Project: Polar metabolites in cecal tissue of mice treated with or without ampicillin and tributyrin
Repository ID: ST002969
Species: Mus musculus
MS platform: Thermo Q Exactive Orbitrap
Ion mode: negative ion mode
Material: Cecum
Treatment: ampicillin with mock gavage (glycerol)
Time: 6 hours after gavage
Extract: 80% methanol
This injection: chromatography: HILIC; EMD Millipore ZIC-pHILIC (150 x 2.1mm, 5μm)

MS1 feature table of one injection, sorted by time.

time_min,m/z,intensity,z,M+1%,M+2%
4.69,97.005,1.3e5,-,-,-
4.69,160.063,1.3e5,-,-,-
4.69,225.089,1.3e5,-,-,-
4.69,200.094,1.2e5,-,-,-
4.69,98.036,1.2e5,-,-,-
4.69,119.062,1.2e5,-,-,-
4.69,135.031,1.2e5,-,-,-
4.69,94.041,1.2e5,-,-,-
4.69,93.010,1.2e5,-,-,-
4.69,174.079,1.2e5,-,-,-
4.69,97.041,1.1e5,-,-,-
4.69,210.079,1.1e5,-,-,-
4.69,202.073,1.1e5,-,-,-
4.69,184.063,1.1e5,-,-,-
4.69,216.088,1.1e5,-,-,-
4.69,148.063,1.0e5,-,-,-
4.69,188.094,9.5e4,-,-,-
4.69,191.058,9.3e4,-,-,-
4.69,146.036,8.5e4,-,-,-
4.69,151.063,8.4e4,-,-,-
4.69,212.094,8.4e4,-,-,-
4.69,67.030,8.2e4,-,-,-
4.69,160.052,8.2e4,-,-,-
4.69,188.058,8.1e4,-,-,-
4.69,158.072,7.8e4,-,-,-
4.69,142.041,7.8e4,-,-,-
4.69,164.047,7.7e4,-,-,-
4.69,94.005,7.7e4,-,-,-
4.69,117.021,7.7e4,-,-,-
4.69,140.047,7.6e4,-,-,-
4.69,152.047,7.0e4,-,-,-
4.69,164.083,7.0e4,-,-,-
4.69,119.037,6.9e4,-,-,-
4.69,79.030,6.7e4,-,-,-
4.69,123.020,6.5e4,-,-,-
4.69,150.031,6.4e4,-,-,-
4.69,89.015,6.3e4,-,-,-
4.69,84.020,6.2e4,-,-,-
4.69,196.063,6.0e4,-,-,-
4.69,193.018,5.9e4,-,-,-
4.69,119.025,5.8e4,-,-,-
4.69,137.047,5.8e4,-,-,-
4.69,166.062,5.6e4,-,-,-
4.69,214.073,5.3e4,-,-,-
4.69,80.026,5.3e4,-,-,-
4.69,115.015,4.9e4,-,-,-
4.70,700.501,6.7e4,-,-,-
4.70,787.412,6.7e4,-,-,-
4.72,99.020,4.1e5,-,-,-
4.72,280.122,2.1e5,-,-,-
4.72,159.103,1.4e5,-,-,-
4.72,275.023,9.5e4,-,-,-
4.72,101.036,6.3e4,-,-,-
4.72,218.049,5.4e4,-,-,-
4.72,85.004,4.9e4,-,-,-
4.73,730.377,4.1e5,1,36,-
4.73,438.271,2.6e5,1,31,-
4.73,519.145,2.0e5,-,-,-
4.73,594.377,1.7e5,-,-,-
4.73,451.090,1.7e5,1,29,-
4.73,593.874,1.3e5,-,-,-
4.73,596.394,1.1e5,-,-,-
4.73,603.354,9.4e4,-,-,-
4.73,443.211,7.7e4,-,-,-
4.73,598.374,6.6e4,-,-,-
4.75,253.051,2.1e5,1,15,-
4.75,69.009,1.8e5,-,-,-
4.75,239.140,1.3e5,-,-,-
4.75,149.969,1.2e5,-,-,-
4.75,261.007,1.1e5,-,-,-
4.75,204.124,8.0e4,-,-,-
4.76,702.345,4.1e5,-,-,-
4.76,515.123,3.6e5,-,-,-
4.76,463.283,3.6e5,-,-,-
4.76,715.231,3.5e5,1,37,-
4.76,604.326,3.0e5,-,-,-
4.76,522.357,2.9e5,1,33,-
4.76,612.332,2.1e5,1,36,-
4.76,496.274,2.1e5,1,32,-
4.76,628.326,1.4e5,-,-,-
4.76,582.376,1.1e5,-,-,-
4.76,461.268,1.0e5,-,-,-
4.76,518.362,1.0e5,-,-,-
4.76,612.388,8.2e4,-,-,-
4.76,457.236,6.3e4,-,-,-
4.76,553.338,5.6e4,-,-,-
4.78,329.191,2.6e5,-,-,-
4.78,61.008,1.5e5,-,-,-
4.78,232.065,8.4e4,-,-,-
4.78,211.055,8.1e4,-,-,-
4.78,429.195,7.9e4,-,-,-
4.78,190.966,7.8e4,-,-,-
4.78,333.198,7.3e4,-,-,-
4.78,165.019,6.2e4,-,-,-
4.78,327.181,6.0e4,-,-,-
4.79,577.375,4.1e5,1,47,-
4.79,570.342,3.2e5,1,29,-
4.79,482.120,2.5e5,-,-,-
4.79,590.348,1.7e5,-,-,-
4.79,524.336,1.4e5,-,-,-
4.79,492.310,1.4e5,-,-,-
4.79,459.252,1.4e5,1,47,-
4.79,607.422,1.3e5,-,-,-
4.79,611.380,1.1e5,-,-,-
4.79,848.542,8.0e4,-,-,-
4.79,518.325,7.9e4,-,-,-
4.79,605.406,7.4e4,-,-,-
4.79,520.341,7.2e4,-,-,-
4.79,602.311,6.5e4,-,-,-
4.81,279.614,3.9e5,2,24,-
4.81,154.087,3.9e5,-,-,-
4.81,202.054,3.2e5,1,14,-
4.81,302.599,2.4e5,2,29,-
4.81,163.040,1.9e5,-,-,-
4.81,162.903,1.9e5,-,-,-
4.81,409.236,1.7e5,1,31,-
4.81,173.046,1.7e5,-,-,-
4.81,234.081,1.5e5,-,-,-
4.81,204.981,1.3e5,-,-,-
4.81,243.045,1.3e5,-,-,-
4.81,234.064,1.3e5,-,-,-
4.81,329.233,1.2e5,-,-,-
4.81,127.001,1.1e5,-,-,-
4.81,175.098,1.1e5,-,-,-
4.81,152.072,1.0e5,-,-,-
4.81,286.622,9.6e4,-,-,-
4.81,203.093,9.3e4,-,-,-
4.81,187.098,7.9e4,-,-,-
4.81,214.094,7.5e4,-,-,-
4.81,287.125,6.6e4,-,-,-
4.81,227.093,6.2e4,-,-,-
4.81,243.172,6.0e4,-,-,-
4.81,186.114,5.0e4,-,-,-
4.82,554.314,4.8e5,1,32,-
4.82,462.257,4.6e5,2,69,-
4.82,504.310,4.3e5,1,29,-
4.82,531.300,4.2e5,1,32,-
4.82,511.274,2.7e5,-,-,-
4.82,871.467,2.6e5,-,-,-
4.82,593.407,2.3e5,1,44,-
4.82,471.312,2.1e5,1,31,-
4.82,505.129,2.0e5,-,-,-
4.82,451.166,2.0e5,-,-,-
4.82,562.316,1.7e5,-,-,-
4.82,591.354,1.6e5,-,-,-
4.82,448.174,1.5e5,-,-,-
4.82,552.368,1.5e5,-,-,-
4.82,552.309,1.4e5,-,-,-
4.82,586.316,1.4e5,-,-,-
4.82,605.331,1.2e5,-,-,-
4.82,570.311,1.1e5,1,55,-
4.82,822.528,9.4e4,-,-,-
4.82,551.305,9.2e4,-,-,-
4.82,517.283,9.0e4,-,-,-
4.82,449.250,8.4e4,-,-,-
4.82,578.309,8.3e4,-,-,-
4.82,820.513,7.5e4,-,-,-
4.82,821.518,7.5e4,-,-,-
4.82,794.499,7.0e4,-,-,-
4.82,655.406,6.7e4,-,-,-
4.82,458.259,5.2e4,-,-,-
4.84,161.082,3.6e5,-,-,-
4.84,216.070,3.4e5,-,-,-
4.84,83.014,3.2e5,-,-,-
4.84,57.034,3.1e5,-,-,-
4.84,133.992,2.7e5,-,-,-
4.84,157.087,2.5e5,-,-,-
4.84,151.040,2.1e5,-,-,-
4.84,95.025,2.1e5,-,-,-
4.84,311.223,2.0e5,-,-,-
4.84,228.161,2.0e5,-,-,-
4.84,164.036,2.0e5,-,-,-
4.84,189.113,2.0e5,-,-,-
4.84,171.103,1.9e5,-,-,-
4.84,201.077,1.9e5,-,-,-
4.84,110.025,1.9e5,-,-,-
4.84,59.014,1.8e5,-,-,-
4.84,262.096,1.8e5,2,41,-
4.84,149.024,1.2e5,-,-,-
4.84,113.061,1.2e5,-,-,-
4.84,185.082,1.1e5,-,-,-
4.84,192.981,1.1e5,-,-,-
4.84,229.156,1.1e5,-,-,-
4.84,220.077,9.3e4,-,-,-
4.84,208.986,9.2e4,-,-,-
4.84,391.180,8.1e4,-,-,-
4.84,199.098,7.7e4,-,-,-
4.84,127.077,7.1e4,-,-,-
4.84,125.061,7.0e4,-,-,-
4.84,308.635,6.6e4,-,-,-
4.84,139.077,6.5e4,-,-,-
4.84,353.233,6.5e4,-,-,-
4.84,215.046,6.3e4,-,-,-
4.84,140.072,6.3e4,-,-,-
4.84,169.087,6.2e4,-,-,-
4.84,138.020,6.0e4,-,-,-
4.84,213.077,5.9e4,-,-,-
4.84,217.108,5.6e4,-,-,-
4.84,94.030,5.5e4,-,-,-
4.84,273.065,5.4e4,-,-,-
4.84,170.082,5.3e4,-,-,-
4.84,199.061,5.2e4,-,-,-
4.84,128.072,5.1e4,-,-,-
4.84,231.088,5.1e4,-,-,-
4.85,466.295,4.9e5,1,29,-
4.85,492.346,4.8e5,1,36,-
4.85,512.299,4.7e5,1,30,-
4.85,522.119,4.7e5,-,-,-
4.85,506.325,4.6e5,1,27,-
4.85,526.315,4.4e5,1,31,-
4.85,526.351,4.3e5,1,28,-
4.85,469.267,4.1e5,1,19,-
4.85,607.350,3.6e5,1,50,-
4.85,474.263,3.5e5,-,-,-
4.85,460.284,3.3e5,1,35,-
4.85,450.298,3.0e5,-,-,-
4.85,463.265,3.0e5,-,-,-
4.85,609.365,2.1e5,1,48,-
4.85,633.401,2.0e5,1,53,-
4.85,475.266,2.0e5,2,70,-
4.85,697.213,1.8e5,-,-,-
4.85,697.357,1.8e5,-,-,-
4.85,468.250,1.7e5,-,-,-
4.85,595.386,1.6e5,-,-,-
4.85,456.261,1.4e5,-,-,-
4.85,542.311,1.3e5,-,-,-
4.85,439.161,1.2e5,-,-,-
4.85,449.146,1.2e5,-,-,-
4.85,534.356,1.1e5,-,-,-
4.85,491.229,1.1e5,-,-,-
4.85,490.330,1.1e5,-,-,-
4.85,487.307,1.0e5,-,-,-
4.85,496.248,9.8e4,-,-,-
4.85,530.280,9.5e4,-,-,-
4.85,488.314,9.3e4,-,-,-
4.85,453.264,9.3e4,-,-,-
4.85,678.399,8.7e4,-,-,-
4.85,445.296,8.7e4,-,-,-
4.85,443.174,7.7e4,-,-,-
4.85,473.328,7.5e4,-,-,-
4.85,647.380,7.1e4,-,-,-
4.85,552.331,6.7e4,-,-,-
4.85,619.349,6.0e4,-,-,-
4.85,529.230,5.9e4,-,-,-
4.87,401.164,4.7e5,1,19,-
4.87,436.283,4.6e5,1,30,-
4.87,391.286,4.6e5,1,24,-
4.87,349.003,4.3e5,1,17,-
4.87,375.185,3.2e5,1,18,-
4.87,72.980,2.3e5,-,-,-
4.87,172.098,2.0e5,-,-,-
4.87,202.109,2.0e5,-,-,-
4.87,135.045,1.9e5,-,-,-
4.87,143.071,1.3e5,-,-,-
4.87,270.125,1.2e5,-,-,-
4.87,328.162,1.2e5,-,-,-
4.87,343.213,1.1e5,-,-,-
4.87,173.118,1.1e5,-,-,-
4.87,187.089,1.0e5,-,-,-
4.87,296.082,8.7e4,-,-,-
4.87,143.035,8.3e4,-,-,-
4.87,233.039,8.3e4,-,-,-
4.87,113.036,8.1e4,-,-,-
4.87,210.044,7.4e4,-,-,-
4.87,314.115,7.3e4,-,-,-
4.87,206.082,7.2e4,-,-,-
4.87,245.103,5.8e4,-,-,-
4.87,145.014,5.5e4,-,-,-
4.87,80.965,4.9e4,-,-,-
4.87,449.328,4.0e5,1,31,-
4.87,784.514,3.0e5,1,49,-
4.87,758.498,2.3e5,1,51,-
4.87,511.183,1.8e5,-,-,-
4.87,647.322,1.7e5,-,-,-
4.87,664.420,1.5e5,-,-,-
4.87,621.364,1.5e5,1,45,-
4.87,645.306,1.5e5,-,-,-
4.87,635.380,1.4e5,1,60,-
4.87,645.495,1.3e5,-,-,-
4.87,751.435,1.0e5,-,-,-
4.87,467.214,9.6e4,-,-,-
4.87,567.208,7.8e4,-,-,-
4.87,744.519,7.5e4,-,-,-
4.87,535.040,6.4e4,-,-,-
4.87,491.157,5.9e4,-,-,-
4.90,342.088,4.1e5,-,-,-
4.90,257.078,6.4e4,-,-,-
4.90,322.123,5.4e4,-,-,-
4.90,285.126,4.9e4,-,-,-
4.90,253.217,4.9e4,-,-,-
4.90,561.251,4.8e5,1,40,-
4.90,496.305,4.1e5,1,28,-
4.90,494.362,1.7e5,-,-,-
4.90,475.125,1.3e5,-,-,-
4.90,468.273,8.6e4,-,-,-
4.90,513.289,7.9e4,-,-,-
4.90,581.224,7.3e4,-,-,-
4.90,520.378,6.7e4,-,-,-
4.90,772.526,6.7e4,-,-,-
4.90,815.564,5.8e4,-,-,-
4.90,698.487,5.3e4,-,-,-
4.90,572.324,4.9e4,-,-,-
4.93,214.145,1.2e5,-,-,-
4.93,195.066,5.1e4,-,-,-
4.93,559.167,1.8e5,1,24,-
4.93,673.482,1.7e5,1,35,-
4.96,197.057,5.3e4,-,-,-
4.96,590.193,1.0e5,-,-,-
4.96,580.362,9.0e4,-,-,-
4.99,116.929,4.3e5,-,-,-
4.99,163.025,2.0e5,-,-,-
4.99,136.052,1.4e5,-,-,-
4.99,134.895,8.8e4,-,-,-
4.99,304.079,5.1e4,-,-,-
4.99,700.501,6.8e4,1,52,-
4.99,765.527,5.3e4,-,-,-
4.99,608.394,5.1e4,-,-,-
4.99,721.480,5.1e4,-,-,-
5.02,72.980,1.8e5,-,-,-
5.02,277.060,7.9e4,-,-,-
5.02,60.931,5.5e4,-,-,-
5.02,848.601,8.0e4,-,-,-
5.02,777.547,5.9e4,-,-,-
5.05,91.030,3.5e5,-,-,-
5.05,114.020,1.0e5,-,-,-
5.05,59.985,9.2e4,-,-,-
5.05,177.078,6.2e4,-,-,-
5.05,108.040,5.2e4,-,-,-
5.05,164.047,4.9e4,-,-,-
5.05,190.074,4.9e4,-,-,-
5.08,61.008,1.4e5,-,-,-
5.08,121.030,1.4e5,-,-,-
5.09,465.305,8.4e4,-,-,-
5.09,698.514,5.8e4,-,-,-
5.09,701.536,5.0e4,-,-,-
5.14,328.664,5.2e4,-,-,-
5.15,843.560,8.0e4,-,-,-
5.15,720.498,6.6e4,-,-,-
5.17,116.929,4.1e5,-,-,-
5.17,184.025,7.9e4,-,-,-
5.20,111.009,2.9e5,-,-,-
5.21,822.578,5.5e4,-,-,-
5.21,868.573,5.0e4,-,-,-
5.24,870.588,9.2e4,-,-,-
5.24,774.544,6.8e4,-,-,-
5.26,72.981,1.9e5,-,-,-
5.26,249.008,5.1e4,-,-,-
5.27,866.556,5.0e4,-,-,-
5.30,242.070,6.2e4,-,-,-
5.30,285.040,5.5e4,-,-,-
5.30,100.041,5.2e4,-,-,-
5.30,716.525,6.0e4,-,-,-
5.33,61.008,1.6e5,-,-,-
5.33,434.978,7.4e4,-,-,-
5.33,657.333,8.1e4,-,-,-
5.36,432.981,2.1e5,-,-,-
5.36,210.044,1.0e5,-,-,-
5.36,143.071,5.7e4,-,-,-
5.36,606.060,2.1e5,1,25,109
5.36,589.032,1.1e5,1,26,38
5.36,645.022,8.6e4,-,-,-
5.36,647.020,8.5e4,1,31,40
5.36,637.134,5.0e4,-,-,-
5.39,430.984,1.7e5,-,-,-
5.39,114.038,5.0e4,-,-,-
5.39,620.293,4.0e5,-,-,-
5.39,461.997,3.5e5,1,15,9
5.39,483.152,2.4e5,1,29,-
5.39,587.035,1.1e5,-,-,-
5.39,633.140,1.0e5,1,20,85
5.39,610.053,7.8e4,1,30,-
5.39,741.528,5.1e4,-,-,-
5.42,143.035,1.4e5,-,-,-
5.42,400.005,1.1e5,-,-,-
5.42,791.023,2.9e5,1,28,-
5.42,494.933,9.4e4,1,28,104
5.42,595.021,7.5e4,1,41,100
5.42,600.049,5.3e4,1,35,95
5.45,60.977,1.7e5,-,-,-
5.45,113.061,6.0e4,-,-,-
5.45,797.014,2.2e5,1,30,27
5.45,477.104,1.8e5,1,22,-
5.45,512.943,1.4e5,1,28,93
5.45,828.997,9.9e4,1,28,96
5.45,448.028,9.4e4,1,31,-
5.45,544.963,8.4e4,-,-,-
5.45,832.992,5.9e4,-,-,-
5.48,157.051,4.4e5,-,-,-
5.48,72.981,2.1e5,-,-,-
5.48,400.998,8.8e4,-,-,-
5.48,198.078,7.7e4,-,-,-
5.48,144.955,6.6e4,-,-,-
5.48,123.020,6.3e4,-,-,-
5.48,135.031,5.9e4,-,-,-
5.48,613.033,1.4e5,1,22,101
5.48,617.026,4.9e4,-,-,-
5.51,270.125,3.7e5,1,18,-
5.51,173.998,3.5e5,2,15,-
5.51,233.039,2.3e5,1,15,-
5.51,142.958,2.0e5,-,-,-
